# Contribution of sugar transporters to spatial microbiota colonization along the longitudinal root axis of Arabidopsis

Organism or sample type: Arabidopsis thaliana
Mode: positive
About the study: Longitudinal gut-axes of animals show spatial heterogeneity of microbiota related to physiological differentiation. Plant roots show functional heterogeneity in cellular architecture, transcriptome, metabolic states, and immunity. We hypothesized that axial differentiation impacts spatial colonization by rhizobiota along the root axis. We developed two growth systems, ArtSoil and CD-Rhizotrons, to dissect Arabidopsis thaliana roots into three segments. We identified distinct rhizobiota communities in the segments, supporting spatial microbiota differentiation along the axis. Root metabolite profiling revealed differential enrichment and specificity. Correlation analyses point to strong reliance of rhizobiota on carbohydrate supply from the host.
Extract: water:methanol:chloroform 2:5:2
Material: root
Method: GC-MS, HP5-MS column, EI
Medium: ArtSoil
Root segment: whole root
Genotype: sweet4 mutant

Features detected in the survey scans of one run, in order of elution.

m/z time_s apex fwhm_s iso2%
295.1 1094 1.7e4 2 21
431.1 1094 1.7e4 2 25
504.2 1094 1.4e4 2 -
505.1 1094 1.0e4 2 15
415.1 1094 8.2e3 2 -
267.0 1094 8.0e3 2 -
401.0 1094 7.5e3 2 -
369.1 1094 7.2e3 2 29
326.9 1094 6.1e3 2 -
324.9 1094 5.1e3 2 -
265.0 1094 4.5e3 2 -
416.0 1094 3.9e3 2 -
399.0 1094 3.4e3 2 -
475.0 1094 3.1e3 2 -
460.9 1094 2.8e3 2 -
339.1 1094 2.8e3 2 -
417.0 1094 2.7e3 2 -
268.0 1094 2.6e3 2 -
97.0 1094 2.6e3 4 -
403.0 1095 2.3e3 2 24
489.1 1095 2.2e3 2 -
191.1 1095 1.9e4 2 17
319.1 1095 6.7e3 2 -
206.1 1095 3.4e3 2 -
189.0 1095 3.0e3 3 -
331.1 1095 1.3e4 2 19
205.1 1095 1.2e4 2 -
103.0 1095 9.1e3 3 -
307.1 1095 7.2e3 2 17
259.1 1095 6.9e3 2 13
421.2 1095 5.9e3 2 29
262.1 1095 5.3e3 2 -
305.1 1095 4.9e3 2 -
376.1 1095 2.3e3 2 20
263.1 1095 2.2e3 2 -
204.1 1095 9.1e3 3 -
320.1 1095 2.5e3 2 -
169.0 1095 2.4e3 2 -
117.0 1102 5.7e3 2 -
369.3 1102 4.7e3 2 12
132.0 1102 3.5e3 2 -
145.0 1102 2.2e3 2 -
146.0 1102 2.2e3 4 -
218.1 1102 5.2e3 2 -
404.1 1103 2.4e3 2 21
256.1 1104 2.2e3 2 -
307.1 1105 3.1e3 2 19
331.1 1105 3.1e3 2 -
319.1 1105 3.4e3 2 23
262.1 1105 2.7e3 2 -
307.1 1108 2.2e3 2 -
182.0 1109 2.7e3 2 -
331.1 1111 3.4e3 2 -
270.1 1111 2.5e3 2 -
197.0 1111 4.6e3 2 21
233.1 1111 2.4e3 2 -
315.1 1113 2.1e4 2 18
299.1 1113 1.9e4 2 16
191.0 1113 8.2e3 3 -
389.1 1113 5.9e3 2 17
305.1 1113 3.0e3 3 -
343.1 1113 2.7e3 2 -
332.1 1113 2.4e3 3 -
433.2 1113 2.2e3 2 25
387.1 1114 9.3e3 2 -
246.1 1114 2.6e3 2 17
243.0 1114 2.4e3 7 -
105.0 1115 2.8e3 2 -
129.0 1115 4.7e3 5 -
245.1 1116 2.8e3 2 -
221.1 1118 5.0e3 2 19
295.1 1118 2.3e3 2 -
204.1 1119 1.0e4 2 -
361.1 1119 3.2e3 2 -
201.1 1123 3.1e3 2 -
361.1 1126 3.2e3 2 -
401.1 1126 2.3e3 2 27
430.2 1127 8.0e3 2 22
360.1 1127 7.7e3 2 -
205.1 1127 5.5e3 2 -
520.3 1127 4.4e3 2 20
245.0 1127 3.2e3 2 -
165.1 1134 7.8e3 2 -
131.0 1135 9.7e3 3 -
204.1 1137 1.8e4 2 -
361.2 1137 8.8e3 2 17
275.1 1137 2.2e3 2 16
130.1 1140 6.4e3 3 -
143.0 1140 3.3e3 4 -
101.0 1140 2.3e3 6 -
129.0 1141 8.1e3 4 -
407.2 1141 4.6e3 1 16
289.1 1141 4.3e3 2 28
259.1 1141 3.8e3 2 -
115.0 1141 3.3e3 4 -
189.0 1141 4.1e3 4 -
243.1 1141 4.0e3 2 -
215.0 1141 3.6e3 2 -
366.1 1142 2.5e3 2 20
117.1 1142 1.2e4 4 -
191.1 1142 1.0e4 4 -
231.1 1142 5.3e3 3 -
245.1 1142 5.2e3 3 -
157.0 1142 5.1e3 3 -
219.1 1142 4.2e3 3 -
183.0 1142 4.2e3 2 19
155.0 1142 3.2e3 3 -
273.1 1142 1.5e4 2 11
363.2 1142 1.4e4 2 18
218.1 1142 7.1e3 4 -
319.1 1142 6.5e3 2 17
383.3 1142 5.8e3 2 12
257.1 1142 3.6e3 3 -
229.1 1142 3.1e3 3 -
247.1 1142 2.6e3 2 -
171.0 1142 2.3e3 4 -
232.1 1142 2.3e3 3 -
116.0 1144 3.0e3 2 -
172.1 1146 1.0e4 2 9
103.0 1146 6.6e3 3 -
169.0 1146 5.5e3 2 -
361.2 1146 1.9e4 2 20
271.1 1146 5.0e3 2 -
243.1 1146 4.8e3 2 -
289.1 1146 3.7e3 2 -
200.1 1146 3.3e3 2 -
319.1 1146 3.1e3 2 -
84.0 1146 2.7e3 2 -
331.1 1146 2.4e3 3 -
100.0 1146 2.3e3 2 -
297.1 1147 4.6e3 2 -
295.1 1148 1.9e4 2 -
267.0 1148 9.3e3 2 22
401.0 1148 7.3e3 2 -
325.0 1148 5.0e3 2 -
279.0 1148 3.9e3 2 -
399.0 1148 3.7e3 2 -
339.0 1148 2.8e3 2 -
461.0 1148 2.7e3 2 -
145.0 1148 2.6e3 2 -
328.0 1148 2.5e3 2 -
475.0 1148 2.5e3 2 -
403.0 1148 2.4e3 2 -
577.1 1148 2.3e3 2 -
206.0 1148 2.2e3 3 -
503.2 1148 1.9e4 2 -
341.0 1148 1.7e4 2 26
431.1 1148 1.3e4 2 14
415.0 1148 9.1e3 2 -
369.1 1148 7.7e3 2 -
505.1 1148 7.4e3 2 15
327.0 1148 6.6e3 2 -
205.0 1148 6.2e3 3 -
265.0 1148 5.0e3 2 -
370.1 1148 3.7e3 2 -
577.2 1148 2.7e3 2 -
371.1 1148 2.4e3 2 22
296.1 1148 6.5e3 2 -
417.0 1148 2.7e3 2 16
489.1 1148 2.2e3 2 -
217.1 1155 1.4e4 3 -
204.1 1155 1.1e4 3 -
175.1 1155 2.8e3 2 -
205.1 1156 3.6e3 4 -
305.1 1156 2.3e3 2 -
361.1 1156 3.7e3 3 -
183.0 1157 2.2e3 2 -
371.3 1160 5.3e3 2 9
361.1 1168 5.4e3 2 22
267.0 1168 2.6e3 2 -
219.0 1171 4.0e3 2 -
221.1 1171 3.6e3 2 -
218.1 1171 1.1e4 2 -
246.1 1171 8.8e3 2 12
232.1 1171 7.2e3 2 12
345.2 1171 4.6e3 2 19
128.0 1171 3.7e3 2 -
355.1 1171 3.2e3 2 27
373.2 1171 2.8e3 2 -
260.0 1171 2.6e3 2 28
142.0 1171 2.2e3 2 -
68.0 1171 2.2e3 2 -
273.1 1171 2.7e3 2 -
157.0 1171 2.2e3 2 -
132.0 1175 4.7e3 2 -
117.0 1175 8.9e3 2 -
397.3 1175 6.1e3 2 10
145.0 1175 4.0e3 2 -
361.2 1176 4.5e3 2 -
204.1 1180 1.1e4 2 -
361.1 1185 2.8e3 2 -
227.1 1186 3.3e3 2 -
129.0 1186 1.0e4 4 -
88.0 1197 4.3e3 2 -
82.0 1197 2.4e3 2 -
199.1 1198 2.1e4 2 -
163.1 1198 1.8e4 2 14
177.0 1198 1.8e4 2 17
303.1 1198 1.7e4 2 -
81.0 1198 1.7e4 2 -
102.1 1198 1.6e4 2 -
201.1 1198 1.5e4 2 -
89.0 1198 1.4e4 2 -
255.1 1198 1.4e4 2 -
109.0 1198 1.4e4 2 -
127.1 1198 1.4e4 2 -
115.0 1198 1.4e4 2 -
242.1 1198 1.4e4 2 -
156.0 1198 1.2e4 2 -
153.0 1198 1.1e4 2 -
463.2 1198 1.1e4 2 -
181.0 1198 1.1e4 2 -
161.0 1198 1.0e4 2 -
139.0 1198 9.3e3 2 -
187.0 1198 9.1e3 2 -
151.0 1198 8.6e3 2 -
277.1 1198 8.1e3 2 -
167.0 1198 7.7e3 2 -
185.0 1198 7.6e3 2 -
228.1 1198 7.4e3 2 -
99.0 1198 7.3e3 2 -
256.1 1198 7.0e3 2 -
85.0 1198 7.0e3 2 -
111.0 1198 6.0e3 2 -
278.1 1198 5.9e3 2 -
154.1 1198 5.2e3 2 -
235.1 1198 4.5e3 2 -
114.0 1198 4.2e3 2 -
269.0 1198 4.1e3 2 -
182.1 1198 4.0e3 2 -
393.1 1198 3.6e3 2 -
466.2 1198 3.4e3 2 -
140.0 1198 3.1e3 2 -
213.0 1198 3.0e3 2 -
405.1 1198 2.8e3 2 -
125.0 1198 2.7e3 2 -
285.0 1198 2.6e3 2 -
449.2 1198 2.5e3 2 -
162.0 1198 2.2e3 3 -
413.1 1198 2.2e3 2 -
307.1 1198 2.0e4 2 11
341.0 1198 2.0e4 2 -
317.1 1198 2.0e4 2 -
145.1 1198 2.0e4 2 -
292.1 1198 1.9e4 2 -
173.0 1198 1.8e4 2 -
113.0 1198 1.6e4 2 -
175.0 1198 1.6e4 2 -
116.1 1198 1.5e4 2 -
141.0 1198 1.4e4 2 -
318.2 1198 1.4e4 2 -
304.1 1198 1.1e4 2 -
202.1 1198 1.0e4 2 -
401.0 1198 1.0e4 2 27
415.1 1198 9.5e3 2 -
279.1 1198 9.3e3 2 -
335.1 1198 9.2e3 2 21
374.2 1198 9.1e3 2 -
234.1 1198 8.8e3 2 -
263.1 1198 8.4e3 2 -
373.2 1198 8.3e3 2 -
359.1 1198 8.2e3 2 -
275.1 1198 8.1e3 2 -
343.1 1198 7.9e3 2 -
433.2 1198 7.1e3 2 -
377.2 1198 6.9e3 2 -
87.0 1198 6.8e3 2 -
467.2 1198 6.8e3 2 23
325.0 1198 6.0e3 2 -
83.0 1198 5.7e3 2 -
290.1 1198 5.4e3 2 -
97.0 1198 4.4e3 3 -
61.0 1198 4.0e3 3 -
375.2 1198 4.0e3 2 -
310.2 1198 3.8e3 2 -
329.0 1198 3.6e3 2 -
287.1 1198 3.3e3 2 -
280.1 1198 3.3e3 2 -
378.2 1198 3.2e3 2 -
379.1 1198 3.2e3 2 -
381.1 1198 3.1e3 2 -
489.1 1198 2.9e3 2 -
421.2 1198 2.7e3 2 -
195.0 1198 2.6e3 2 -
503.2 1198 1.7e4 2 -
289.1 1198 1.5e4 2 -
265.1 1198 1.4e4 2 -
267.0 1198 1.2e4 2 -
369.1 1198 1.2e4 2 29
464.3 1198 1.1e4 2 -
327.0 1198 7.4e3 2 -
505.2 1198 6.4e3 2 23
67.0 1198 4.7e3 3 -
239.0 1198 4.6e3 2 -
339.0 1198 4.1e3 2 -
417.1 1198 4.0e3 2 -
399.0 1198 4.0e3 2 -
481.3 1198 3.8e3 2 28
288.1 1198 3.2e3 2 -
461.0 1198 3.0e3 2 -
475.1 1198 2.9e3 2 -
225.0 1198 2.5e3 2 -
577.2 1198 2.3e3 2 -
315.1 1198 2.2e3 3 -
211.0 1198 2.2e3 2 -
197.0 1199 1.6e4 2 -
284.1 1200 6.4e3 2 -
159.0 1201 3.5e3 2 -
239.2 1201 2.0e4 2 -
201.1 1201 9.6e3 2 -
329.3 1201 4.9e3 2 -
71.1 1201 4.7e3 2 -
83.1 1201 4.1e3 2 -
95.0 1201 3.5e3 2 -
98.1 1201 3.1e3 2 -
70.0 1201 2.9e3 2 -
84.0 1201 2.3e3 2 -
313.2 1201 7.3e3 1 -
145.0 1201 5.5e3 2 -
111.1 1201 5.0e3 2 -
213.0 1201 4.8e3 2 -
139.0 1201 2.6e3 2 -
112.1 1201 2.2e3 2 -
417.2 1201 2.4e3 2 -
213.1 1206 5.5e3 2 -
145.1 1206 4.9e3 2 -
159.0 1206 4.6e3 2 -
70.0 1206 3.8e3 2 -
228.1 1206 2.7e3 2 -
123.1 1206 2.5e3 2 -
215.1 1206 2.4e3 3 -
131.1 1206 1.1e4 2 -
313.2 1206 1.1e4 2 -
329.3 1206 8.5e3 2 -
71.1 1206 6.2e3 2 -
97.1 1206 5.1e3 2 -
247.1 1206 5.0e3 2 -
113.0 1206 3.7e3 2 -
172.1 1206 3.2e3 2 -
171.0 1206 2.9e3 2 -
82.0 1206 2.9e3 2 -
170.1 1206 2.8e3 2 -
201.1 1206 1.2e4 2 -
111.1 1206 7.9e3 2 -
83.1 1206 6.2e3 2 -
132.0 1206 5.0e3 2 -
95.1 1206 4.9e3 2 -
143.0 1206 4.8e3 2 -
98.1 1206 4.0e3 2 -
231.1 1206 3.9e3 2 -
229.1 1206 3.8e3 2 -
112.1 1206 3.8e3 2 -
157.0 1206 3.6e3 3 -
156.0 1206 3.5e3 2 -
246.1 1206 3.4e3 2 -
139.1 1206 3.4e3 2 -
297.2 1206 3.1e3 2 -
469.3 1206 2.9e3 2 -
367.3 1206 2.3e3 2 -
129.0 1206 1.0e4 3 -
85.1 1206 4.8e3 3 -
109.0 1206 3.7e3 2 -
173.0 1206 3.3e3 2 -
84.0 1206 3.1e3 2 -
99.1 1206 3.0e3 3 -
91.0 1206 2.7e3 3 -
206.1 1206 2.4e3 4 -
421.2 1206 2.2e3 2 20
204.1 1207 1.9e4 2 -
117.0 1207 8.9e3 4 -
185.1 1207 5.9e3 2 23
81.0 1207 3.1e3 3 -
386.2 1207 2.4e3 2 21
296.2 1207 2.3e3 2 -
363.1 1208 3.3e3 4 -
314.1 1210 2.4e3 2 -
221.0 1220 3.7e3 2 -
356.1 1226 3.0e3 2 -
242.1 1231 4.9e3 2 -
314.1 1231 4.0e3 2 -
361.1 1231 5.4e3 2 -
271.0 1231 2.2e3 3 -
218.1 1232 7.5e3 3 -
389.0 1232 4.0e3 2 -
373.0 1232 3.6e3 2 -
390.0 1232 2.6e3 1 18
156.0 1232 2.5e3 3 -
451.1 1232 8.0e3 2 21
179.0 1232 2.6e3 2 -
467.1 1232 2.5e3 2 -
348.1 1232 5.0e3 2 -
355.1 1232 4.3e3 2 23
259.1 1232 3.1e3 2 -
82.0 1234 2.2e3 2 -
71.1 1234 1.2e4 2 -
70.1 1234 1.1e4 2 -
113.1 1234 7.0e3 2 -
97.1 1234 4.5e3 2 -
125.0 1234 3.0e3 2 -
158.0 1234 2.4e3 2 -
